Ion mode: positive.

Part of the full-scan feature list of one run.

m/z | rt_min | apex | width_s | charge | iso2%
139.995 | 8.90 | 1.9e1 | 8 | - | -
158.004 | 8.91 | 3.2e1 | 6 | - | -
236.930 | 8.91 | 1.4e1 | 5 | - | -
153.985 | 8.91 | 1.2e1 | 5 | - | -
113.017 | 8.92 | 1.6e1 | 4 | - | -
117.954 | 8.92 | 8.1e0 | 4 | - | -
101.083 | 8.93 | 7.0e0 | 3 | - | -
148.965 | 8.93 | 6.6e0 | 4 | - | -
113.967 | 8.94 | 6.1e1 | 17 | - | -
119.053 | 8.94 | 8.1e0 | 4 | - | -
109.534 | 8.96 | 3.0e0 | 5 | - | -
254.920 | 8.96 | 8.1e0 | 6 | - | -
145.954 | 8.97 | 1.5e1 | 5 | - | -
199.974 | 8.97 | 1.3e1 | 4 | - | -
139.022 | 8.97 | 1.3e1 | 6 | - | -
112.970 | 8.98 | 1.5e1 | 4 | - | -
102.094 | 8.98 | 7.1e0 | 3 | - | -
141.964 | 8.99 | 8.6e1 | 5 | - | -
358.812 | 8.99 | 6.1e0 | 5 | - | -
143.963 | 9.00 | 2.2e1 | 4 | - | -
115.973 | 9.00 | 1.3e1 | 5 | - | -
112.522 | 9.01 | 1.6e1 | 3 | - | -
126.972 | 9.01 | 8.7e0 | 5 | - | -
158.009 | 9.02 | 3.3e1 | 5 | - | -
117.935 | 9.02 | 7.8e0 | 7 | - | -
172.981 | 9.03 | 3.4e1 | 5 | - | -
129.049 | 9.04 | 9.4e0 | 6 | - | -
796.353 | 9.05 | 2.2e1 | 4 | - | -
184.989 | 9.06 | 5.7e1 | 8 | - | -
121.066 | 9.06 | 4.5e1 | 4 | - | -
433.240 | 9.06 | 3.2e1 | 9 | - | -
148.961 | 9.06 | 5.1e0 | 4 | - | -
222.046 | 9.07 | 1.7e1 | 7 | - | -
241.882 | 9.08 | 3.1e1 | 4 | - | -
487.104 | 9.08 | 2.0e1 | 4 | - | -
284.921 | 9.11 | 9.1e0 | 4 | - | -
182.988 | 9.12 | 3.1e1 | 4 | - | -
128.949 | 9.12 | 3.2e1 | 8 | - | -
111.515 | 9.12 | 1.9e1 | 6 | - | -
410.182 | 9.15 | 7.3e1 | 5 | - | -
182.982 | 9.15 | 3.7e1 | 9 | - | -
241.888 | 9.15 | 3.6e1 | 3 | - | -
105.071 | 9.15 | 3.4e1 | 10 | - | -
121.069 | 9.15 | 3.1e1 | 7 | - | -
112.521 | 9.17 | 2.4e1 | 9 | - | -
144.981 | 9.17 | 9.1e0 | 4 | - | -
112.955 | 9.17 | 6.0e0 | 3 | - | -
128.953 | 9.18 | 4.5e1 | 3 | - | -
208.959 | 9.18 | 5.2e0 | 5 | - | -
101.071 | 9.20 | 1.9e1 | 10 | - | -
139.999 | 9.22 | 1.7e1 | 4 | - | -
170.989 | 9.22 | 5.1e0 | 4 | - | -
169.980 | 9.23 | 2.0e1 | 7 | - | -
115.970 | 9.23 | 1.0e1 | 5 | - | -
102.088 | 9.23 | 5.9e0 | 4 | - | -
112.516 | 9.23 | 2.1e1 | 3 | - | -
113.970 | 9.24 | 4.4e1 | 7 | - | -
144.989 | 9.25 | 9.0e0 | 5 | - | -
113.018 | 9.26 | 2.1e1 | 4 | - | -
110.522 | 9.27 | 6.8e0 | 3 | - | -
171.995 | 9.28 | 3.1e1 | 5 | - | -
301.217 | 9.28 | 1.1e1 | 4 | - | -
185.994 | 9.29 | 1.1e1 | 6 | - | -
304.882 | 9.29 | 9.1e0 | 5 | - | -
113.013 | 9.32 | 2.0e1 | 4 | - | -
224.029 | 9.32 | 5.1e0 | 5 | - | -
303.880 | 9.33 | 2.2e1 | 10 | - | -
149.962 | 9.34 | 1.6e1 | 5 | - | -
115.963 | 9.35 | 1.0e1 | 6 | - | -
200.991 | 9.36 | 1.1e1 | 3 | - | -
110.528 | 9.36 | 8.1e0 | 3 | - | -
113.968 | 9.39 | 3.6e1 | 3 | - | -
100.014 | 9.39 | 8.1e0 | 6 | - | -
141.967 | 9.40 | 7.0e1 | 8 | - | -
259.908 | 9.40 | 3.0e0 | 3 | - | -
100.511 | 9.41 | 3.2e1 | 18 | - | -
199.979 | 9.41 | 1.7e1 | 4 | - | -
114.966 | 9.41 | 8.1e0 | 4 | - | -
160.997 | 9.41 | 6.7e0 | 4 | - | -
111.522 | 9.42 | 3.8e1 | 20 | - | -
146.979 | 9.42 | 5.1e0 | 5 | - | -
101.070 | 9.45 | 1.5e1 | 5 | - | -
165.990 | 9.45 | 1.5e1 | 3 | - | -
139.990 | 9.46 | 2.2e1 | 6 | - | -
112.523 | 9.47 | 1.9e1 | 4 | - | -
157.049 | 9.48 | 9.9e0 | 5 | - | -
140.953 | 9.48 | 7.6e0 | 6 | - | -
128.955 | 9.49 | 4.5e1 | 10 | - | -
129.049 | 9.49 | 7.1e0 | 8 | - | -
170.974 | 9.50 | 8.1e0 | 6 | - | -
114.019 | 9.51 | 6.1e0 | 7 | - | -
148.955 | 9.51 | 6.1e0 | 4 | - | -
184.981 | 9.52 | 5.5e1 | 11 | - | -
155.981 | 9.52 | 5.1e0 | 5 | - | -
100.513 | 9.53 | 3.3e1 | 8 | - | -
109.022 | 9.56 | 1.3e1 | 3 | - | -
139.968 | 9.56 | 1.2e1 | 4 | - | -
117.960 | 9.56 | 8.5e0 | 5 | - | -
113.971 | 9.56 | 3.8e1 | 4 | - | -
174.943 | 9.56 | 5.1e0 | 5 | - | -
110.020 | 9.57 | 6.7e1 | 10 | - | -
154.998 | 9.58 | 2.6e1 | 6 | - | -
201.005 | 9.58 | 1.8e1 | 5 | - | -
115.964 | 9.58 | 1.0e1 | 4 | - | -
141.960 | 9.60 | 6.5e1 | 5 | - | -
145.948 | 9.60 | 1.6e1 | 6 | - | -
146.978 | 9.60 | 6.1e0 | 4 | - | -
113.520 | 9.61 | 6.1e0 | 5 | - | -
158.000 | 9.61 | 2.1e1 | 5 | - | -
101.060 | 9.61 | 1.2e1 | 5 | - | -
156.966 | 9.62 | 2.4e1 | 4 | - | -
139.042 | 9.62 | 1.0e1 | 5 | - | -
141.964 | 9.65 | 8.0e1 | 5 | - | -
102.029 | 9.65 | 1.6e1 | 4 | - | -
130.016 | 9.66 | 1.6e1 | 6 | - | -
172.981 | 9.67 | 2.6e1 | 5 | - | -
137.976 | 9.67 | 4.1e0 | 4 | - | -
109.514 | 9.67 | 3.0e0 | 4 | - | -
171.996 | 9.67 | 3.7e1 | 3 | - | -
274.864 | 9.67 | 9.1e0 | 5 | - | -
110.521 | 9.67 | 8.6e0 | 5 | - | -
210.920 | 9.67 | 3.0e0 | 4 | - | -
113.965 | 9.68 | 4.9e1 | 10 | - | -
242.882 | 9.68 | 8.1e0 | 6 | - | -
110.972 | 9.68 | 3.0e0 | 4 | - | -
243.870 | 9.69 | 7.7e0 | 4 | - | -
301.889 | 9.69 | 7.1e0 | 6 | - | -
113.014 | 9.70 | 2.5e1 | 9 | - | -
139.982 | 9.70 | 1.7e1 | 5 | - | -
147.056 | 9.70 | 8.9e0 | 5 | - | -
243.912 | 9.72 | 6.7e0 | 5 | - | -
102.023 | 9.72 | 1.6e1 | 4 | - | -
282.917 | 9.73 | 1.4e1 | 5 | - | -
145.949 | 9.74 | 1.6e1 | 8 | - | -
139.030 | 9.74 | 1.1e1 | 6 | - | -
110.020 | 9.76 | 8.1e1 | 35 | - | -
115.958 | 9.76 | 1.1e1 | 4 | - | -
141.961 | 9.77 | 6.8e1 | 7 | - | -
286.864 | 9.77 | 1.0e1 | 4 | - | -
111.522 | 9.78 | 3.8e1 | 3 | - | -
101.082 | 9.78 | 1.1e1 | 3 | - | -
129.036 | 9.78 | 6.1e0 | 7 | - | -
184.988 | 9.78 | 5.6e1 | 4 | - | -
169.982 | 9.78 | 2.5e1 | 6 | - | -
114.972 | 9.78 | 1.0e1 | 4 | - | -
111.517 | 9.80 | 3.1e1 | 10 | - | -
102.029 | 9.81 | 7.1e0 | 4 | - | -
100.509 | 9.82 | 3.0e1 | 16 | - | -
154.992 | 9.82 | 2.8e1 | 5 | - | -
130.012 | 9.82 | 1.2e1 | 3 | - | -
115.969 | 9.82 | 8.1e0 | 4 | - | -
101.509 | 9.82 | 6.1e0 | 4 | - | -
112.518 | 9.83 | 2.7e1 | 6 | - | -
184.076 | 9.83 | 3.0e0 | 3 | - | -
113.969 | 9.83 | 4.7e1 | 12 | - | -
143.957 | 9.83 | 2.7e1 | 6 | - | -
149.951 | 9.83 | 1.7e1 | 3 | - | -
101.090 | 9.84 | 5.1e0 | 5 | - | -
241.887 | 9.85 | 4.2e1 | 6 | - | -
156.984 | 9.86 | 2.8e1 | 5 | - | -
113.016 | 9.86 | 2.7e1 | 4 | - | -
176.973 | 9.86 | 1.1e1 | 4 | - | -
158.005 | 9.89 | 3.1e1 | 4 | - | -
275.879 | 9.89 | 8.1e0 | 6 | - | -
169.981 | 9.91 | 2.6e1 | 6 | - | -
160.975 | 9.91 | 6.1e0 | 3 | - | -
113.533 | 9.91 | 4.1e0 | 5 | - | -
113.019 | 9.94 | 2.2e1 | 4 | - | -
128.957 | 9.94 | 5.2e1 | 6 | - | -
101.084 | 9.94 | 1.4e1 | 4 | - | -
101.016 | 9.94 | 7.4e0 | 5 | - | -
111.525 | 9.98 | 3.9e1 | 11 | - | -
169.974 | 9.98 | 1.4e1 | 4 | - | -
100.514 | 9.99 | 3.3e1 | 5 | - | -
112.518 | 9.99 | 2.1e1 | 5 | - | -
302.903 | 10.00 | 4.1e0 | 5 | - | -
141.980 | 10.00 | 2.9e1 | 5 | - | -
199.994 | 10.03 | 1.5e1 | 7 | - | -
110.515 | 10.04 | 7.8e0 | 4 | - | -
102.019 | 10.05 | 1.1e1 | 2 | - | -
138.972 | 10.05 | 3.0e0 | 3 | - | -
101.076 | 10.05 | 1.8e1 | 3 | - | -
114.971 | 10.05 | 9.1e0 | 3 | - | -
101.505 | 10.05 | 6.1e0 | 6 | - | -
129.070 | 10.06 | 3.0e0 | 4 | - | -
101.040 | 10.08 | 7.1e0 | 6 | - | -
165.984 | 10.09 | 1.9e1 | 5 | - | -
410.770 | 10.09 | 6.1e0 | 5 | - | -
131.959 | 10.09 | 5.2e0 | 4 | - | -
112.957 | 10.10 | 9.1e0 | 6 | - | -
114.016 | 10.10 | 4.8e0 | 6 | - | -
112.439 | 10.10 | 4.1e0 | 4 | - | -
142.974 | 10.10 | 1.1e1 | 6 | - | -
110.517 | 10.10 | 1.1e1 | 4 | - | -
143.964 | 10.11 | 4.2e1 | 4 | - | -
171.993 | 10.11 | 2.7e1 | 3 | - | -
113.966 | 10.12 | 4.6e1 | 10 | - | -
130.009 | 10.12 | 1.8e1 | 4 | - | -
102.508 | 10.12 | 5.1e0 | 5 | - | -
243.885 | 10.13 | 1.4e1 | 5 | - | -
258.898 | 10.14 | 2.4e1 | 6 | - | -
112.521 | 10.16 | 1.8e1 | 5 | - | -
165.987 | 10.16 | 1.5e1 | 3 | - | -
142.959 | 10.16 | 8.1e0 | 6 | - | -
368.181 | 10.16 | 7.1e0 | 4 | - | -
102.035 | 10.16 | 1.3e1 | 9 | - | -
101.014 | 10.16 | 6.1e0 | 5 | - | -
102.094 | 10.16 | 6.1e0 | 3 | - | -
109.521 | 10.16 | 5.1e0 | 6 | - | -
100.008 | 10.17 | 8.8e0 | 4 | - | -
128.954 | 10.18 | 4.7e1 | 7 | - | -
700.365 | 10.19 | 1.3e1 | 5 | - | -
113.008 | 10.19 | 1.2e1 | 3 | - | -
460.243 | 10.20 | 6.1e0 | 4 | - | -
172.985 | 10.21 | 2.4e1 | 5 | - | -
109.021 | 10.21 | 4.1e0 | 4 | - | -
111.522 | 10.21 | 3.9e1 | 7 | - | -
154.994 | 10.21 | 2.7e1 | 5 | - | -
124.963 | 10.21 | 6.1e0 | 4 | - | -
114.016 | 10.22 | 1.1e1 | 3 | - | -
115.969 | 10.23 | 1.4e1 | 3 | - | -
144.988 | 10.25 | 1.3e1 | 5 | - | -
151.972 | 10.25 | 8.8e0 | 5 | - | -
130.967 | 10.26 | 8.8e1 | 5 | - | -
425.276 | 10.26 | 1.1e1 | 5 | - | -
156.978 | 10.27 | 2.5e1 | 3 | - | -
114.981 | 10.27 | 7.1e0 | 5 | - | -
141.965 | 10.27 | 7.8e1 | 9 | - | -
259.882 | 10.27 | 7.1e0 | 6 | - | -
337.238 | 10.29 | 7.4e1 | 4 | - | -
110.021 | 10.29 | 6.9e1 | 8 | - | -
115.967 | 10.29 | 1.2e1 | 3 | - | -
129.056 | 10.29 | 5.1e0 | 3 | - | -
113.965 | 10.31 | 4.4e1 | 17 | - | -
153.996 | 10.31 | 1.3e1 | 4 | - | -
110.519 | 10.31 | 1.3e1 | 4 | - | -
1967.219 | 10.31 | 3.0e0 | 4 | - | -
112.958 | 10.32 | 1.1e1 | 2 | - | -
135.119 | 10.32 | 5.1e0 | 6 | - | -
111.978 | 10.32 | 1.7e1 | 4 | - | -
223.981 | 10.32 | 1.1e1 | 4 | - | -
141.961 | 10.33 | 7.9e1 | 5 | - | -
112.514 | 10.34 | 2.3e1 | 5 | - | -
102.028 | 10.35 | 1.7e1 | 7 | - | -
126.957 | 10.38 | 6.1e0 | 3 | - | -
111.524 | 10.38 | 3.9e1 | 3 | - | -
110.020 | 10.40 | 7.4e1 | 30 | - | -
115.968 | 10.41 | 1.9e1 | 5 | - | -
129.046 | 10.41 | 9.7e0 | 5 | - | -
337.233 | 10.42 | 3.5e1 | 4 | - | -
125.968 | 10.42 | 6.1e0 | 6 | - | -
128.969 | 10.43 | 2.2e1 | 3 | - | -
100.015 | 10.43 | 1.1e1 | 7 | - | -
112.961 | 10.43 | 8.1e0 | 5 | - | -
109.029 | 10.43 | 7.1e0 | 3 | - | -
113.019 | 10.44 | 2.1e1 | 7 | - | -
131.966 | 10.44 | 6.1e0 | 7 | - | -
170.980 | 10.44 | 4.1e0 | 6 | - | -
699.368 | 10.45 | 6.3e1 | 4 | - | -
139.988 | 10.45 | 2.8e1 | 3 | - | -
143.960 | 10.47 | 3.5e1 | 5 | - | -
201.003 | 10.47 | 1.6e1 | 8 | - | -
125.962 | 10.47 | 3.8e0 | 4 | - | -
111.521 | 10.49 | 4.1e1 | 7 | - | -
139.021 | 10.49 | 1.6e1 | 4 | - | -
171.996 | 10.50 | 2.5e1 | 5 | - | -
114.973 | 10.50 | 8.7e0 | 8 | - | -
368.150 | 10.51 | 1.1e1 | 3 | - | -
145.982 | 10.51 | 4.8e0 | 5 | - | -
130.966 | 10.53 | 6.5e1 | 3 | - | -
154.993 | 10.53 | 3.0e1 | 7 | - | -
141.966 | 10.54 | 7.7e1 | 11 | - | -
111.523 | 10.54 | 4.8e1 | 6 | - | -
213.154 | 10.54 | 8.1e0 | 4 | - | -
731.264 | 10.54 | 8.1e0 | 4 | - | -
128.954 | 10.54 | 4.7e1 | 11 | - | -
139.992 | 10.55 | 3.0e1 | 8 | - | -
425.266 | 10.56 | 5.1e0 | 4 | - | -
165.972 | 10.57 | 7.2e0 | 3 | - | -
100.510 | 10.58 | 4.6e1 | 36 | - | -
114.071 | 10.58 | 3.0e0 | 4 | - | -
110.523 | 10.59 | 1.5e1 | 10 | - | -
100.010 | 10.59 | 1.3e1 | 7 | - | -
125.969 | 10.60 | 5.1e0 | 5 | - | -
143.963 | 10.60 | 3.7e1 | 4 | - | -
184.986 | 10.61 | 7.7e1 | 3 | - | -
130.969 | 10.61 | 7.2e1 | 17 | - | -
113.969 | 10.61 | 4.3e1 | 9 | 1 | -
102.099 | 10.61 | 4.6e0 | 4 | - | -
195.982 | 10.61 | 4.5e0 | 5 | - | -
159.970 | 10.63 | 2.5e1 | 5 | - | -
694.352 | 10.63 | 7.1e0 | 3 | - | -
149.949 | 10.65 | 1.5e1 | 4 | - | -
139.026 | 10.65 | 1.2e1 | 7 | - | -
213.882 | 10.65 | 4.1e0 | 6 | - | -
101.040 | 10.67 | 8.1e0 | 3 | - | -
368.146 | 10.67 | 4.2e0 | 3 | - | -
241.887 | 10.68 | 4.4e1 | 4 | - | -
188.978 | 10.68 | 8.1e0 | 3 | - | -
184.986 | 10.69 | 7.2e1 | 3 | - | -
182.984 | 10.69 | 5.1e1 | 2 | - | -
101.075 | 10.69 | 2.6e1 | 9 | - | -
140.009 | 10.69 | 1.4e1 | 2 | - | -
147.976 | 10.69 | 1.2e1 | 4 | - | -
100.511 | 10.70 | 4.3e1 | 8 | - | -
153.982 | 10.70 | 1.6e1 | 4 | - | -
114.976 | 10.71 | 6.5e0 | 5 | - | -
128.953 | 10.71 | 3.4e1 | 4 | - | -
113.012 | 10.71 | 2.5e1 | 4 | - | -
699.330 | 10.71 | 2.4e1 | 4 | - | -
128.947 | 10.72 | 2.3e1 | 5 | - | -
112.963 | 10.72 | 2.0e1 | 4 | - | -
360.827 | 10.72 | 3.0e0 | 4 | - | -
114.955 | 10.73 | 5.1e0 | 5 | - | -
287.877 | 10.74 | 5.1e0 | 8 | - | -
112.518 | 10.76 | 2.6e1 | 6 | - | -
137.959 | 10.76 | 3.7e0 | 4 | - | -
143.958 | 10.77 | 3.1e1 | 5 | - | -
256.908 | 10.77 | 1.2e1 | 5 | - | -
130.010 | 10.77 | 1.0e1 | 6 | - | -
254.917 | 10.77 | 9.1e0 | 4 | - | -
143.039 | 10.77 | 6.1e0 | 3 | - | -
241.889 | 10.78 | 5.2e1 | 4 | - | -
303.882 | 10.78 | 2.0e1 | 3 | - | -
208.941 | 10.78 | 4.1e0 | 5 | - | -
196.002 | 10.79 | 7.1e0 | 4 | - | -
113.967 | 10.81 | 4.5e1 | 14 | - | -
143.964 | 10.81 | 4.0e1 | 5 | - | -
144.978 | 10.81 | 1.3e1 | 5 | - | -
100.010 | 10.81 | 1.2e1 | 4 | - | -
155.974 | 10.81 | 5.1e0 | 6 | - | -
128.957 | 10.82 | 3.5e1 | 5 | - | -
143.004 | 10.83 | 8.4e0 | 4 | - | -
129.046 | 10.84 | 9.1e0 | 5 | - | -
270.897 | 10.84 | 6.1e0 | 4 | - | -
256.916 | 10.85 | 1.5e1 | 3 | - | -
100.510 | 10.86 | 4.6e1 | 4 | - | -
112.968 | 10.87 | 1.3e1 | 5 | - | -
141.964 | 10.88 | 8.4e1 | 21 | - | -
153.996 | 10.88 | 1.4e1 | 4 | - | -
102.008 | 10.88 | 5.9e0 | 5 | - | -
111.522 | 10.89 | 4.9e1 | 12 | - | -
204.964 | 10.89 | 5.1e0 | 4 | - | -
432.859 | 10.89 | 5.1e0 | 4 | - | -
147.042 | 10.89 | 5.1e0 | 4 | - | -
124.956 | 10.90 | 5.1e0 | 3 | - | -
128.964 | 10.91 | 2.3e1 | 5 | - | -
101.067 | 10.92 | 1.7e1 | 4 | - | -
119.055 | 10.92 | 5.1e0 | 3 | - | -
139.983 | 10.93 | 2.2e1 | 5 | - | -
149.956 | 10.93 | 1.1e1 | 3 | - | -
165.982 | 10.93 | 1.0e1 | 5 | - | -
101.506 | 10.95 | 5.4e0 | 3 | - | -
184.985 | 10.96 | 7.9e1 | 4 | - | -
113.012 | 10.96 | 1.9e1 | 4 | - | -
139.988 | 10.97 | 2.7e1 | 4 | - | -
102.033 | 10.98 | 1.4e1 | 6 | - | -
112.518 | 11.00 | 2.9e1 | 16 | - | -
113.018 | 11.00 | 2.8e1 | 14 | - | -
137.970 | 11.00 | 7.1e0 | 3 | - | -
100.007 | 11.00 | 7.1e0 | 4 | - | -
128.958 | 11.01 | 3.1e1 | 4 | - | -
169.984 | 11.01 | 2.1e1 | 4 | - | -
172.989 | 11.02 | 2.1e1 | 5 | - | -
110.515 | 11.04 | 1.1e1 | 3 | - | -
100.508 | 11.04 | 3.9e1 | 3 | - | -
112.166 | 11.05 | 4.1e0 | 7 | - | -
920.434 | 11.06 | 3.0e0 | 3 | - | -
130.969 | 11.09 | 6.2e1 | 33 | - | -
100.509 | 11.09 | 4.5e1 | 3 | - | -
129.045 | 11.09 | 1.3e1 | 3 | - | -
125.989 | 11.09 | 7.1e0 | 5 | - | -
159.974 | 11.09 | 2.2e1 | 5 | - | -
185.970 | 11.09 | 7.1e0 | 3 | - | -
140.989 | 11.12 | 2.3e1 | 4 | - | -
159.962 | 11.13 | 1.9e1 | 6 | - | -
145.947 | 11.13 | 1.3e1 | 4 | - | -
109.514 | 11.13 | 5.1e0 | 4 | - | -
141.959 | 11.14 | 7.7e1 | 9 | - | -
303.887 | 11.14 | 1.8e1 | 5 | - | -
179.003 | 11.14 | 4.1e0 | 3 | - | -
112.676 | 11.16 | 3.0e0 | 5 | - | -
139.993 | 11.17 | 3.9e1 | 3 | - | -
102.006 | 11.17 | 3.0e0 | 3 | - | -
111.526 | 11.20 | 4.8e1 | 4 | - | -
201.014 | 11.20 | 1.6e1 | 4 | - | -
153.942 | 11.20 | 5.1e0 | 5 | - | -
182.982 | 11.21 | 5.2e1 | 6 | - | -
157.008 | 11.21 | 8.1e0 | 5 | - | -
113.970 | 11.22 | 3.6e1 | 5 | - | -
155.976 | 11.24 | 3.0e0 | 5 | - | -
111.521 | 11.27 | 4.4e1 | 4 | - | -
114.966 | 11.27 | 5.9e0 | 5 | - | -
128.952 | 11.28 | 3.1e1 | 3 | - | -
110.021 | 11.29 | 7.6e1 | 9 | - | -
115.974 | 11.29 | 1.4e1 | 9 | - | -
140.989 | 11.30 | 3.0e1 | 5 | - | -
101.101 | 11.30 | 4.5e0 | 4 | - | -
283.209 | 11.31 | 1.7e1 | 5 | - | -
125.968 | 11.31 | 1.1e1 | 6 | - | -
